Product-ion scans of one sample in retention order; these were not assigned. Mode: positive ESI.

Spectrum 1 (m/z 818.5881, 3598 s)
800.7339	6
775.6116	11
759.6173	50
695.5709	3
677.6431	9
633.6592	100
619.6796	3
432.3619	30
387.3345	9
183.9740	5

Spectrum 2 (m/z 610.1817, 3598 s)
415.0369	10
400.9843	18
355.0697	100
299.0615	15
285.0097	25
281.0511	24
266.9990	17
239.0952	11
221.0844	37
149.0449	17

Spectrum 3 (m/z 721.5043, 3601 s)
371.0470	21
185.0769	12
184.0733	100

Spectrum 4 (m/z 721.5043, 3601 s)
703.6744	4
623.6738	3
597.6367	3
580.6086	7
371.0460	52
184.9744	9
183.9972	100

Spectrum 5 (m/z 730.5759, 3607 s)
712.6486	19
589.6246	2
418.3646	6
392.3163	48
367.3531	36
364.3244	100
339.3555	11
266.3089	3

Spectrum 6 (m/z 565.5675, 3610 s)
548.5845	10
547.6325	47
328.2948	10
327.3563	100
311.2625	6
310.3029	69
283.3394	6

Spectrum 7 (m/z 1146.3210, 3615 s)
1111.2228	100
1110.2291	45
651.2399	14
577.1837	19
503.2717	11
429.1870	54
371.1059	13
355.0814	84
341.0994	25
281.0951	12

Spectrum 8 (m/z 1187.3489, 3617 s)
1170.0122	94
1169.2703	85
1113.1906	66
955.5385	65
889.7766	100
888.1090	75
794.7332	69
690.4044	66
408.4434	92
311.7436	70

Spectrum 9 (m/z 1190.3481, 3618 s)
1172.7433	59
1171.9766	100
1171.3203	33
1116.0315	42
918.8665	31
636.7667	30
615.3718	38
613.3533	83
595.1208	28
553.7278	30

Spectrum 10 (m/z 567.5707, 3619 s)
549.5823	5
548.6062	27
329.3037	3
328.3210	32
327.3700	22
311.2715	26
310.3331	100
300.3573	23
283.2684	23
282.3379	83

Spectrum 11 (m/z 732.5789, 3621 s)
714.6250	51
394.3077	57
393.3325	100
392.3323	62
369.3265	22
368.3202	32
366.2895	48
365.2825	94
364.3083	68
340.3029	23

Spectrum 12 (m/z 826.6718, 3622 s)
783.5297	10
685.5532	10
487.2216	4
335.3313	3
222.0136	3
186.0777	7
185.0769	21
184.0733	100
164.0084	6
120.9661	5

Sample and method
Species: Homo sapiens
MS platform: LTQ Orbitrap Velos
Sample: time: 3 hours; treatment: mock infection; material: Calu-3 2B4 cells; method: lipidomics, positive mode
Data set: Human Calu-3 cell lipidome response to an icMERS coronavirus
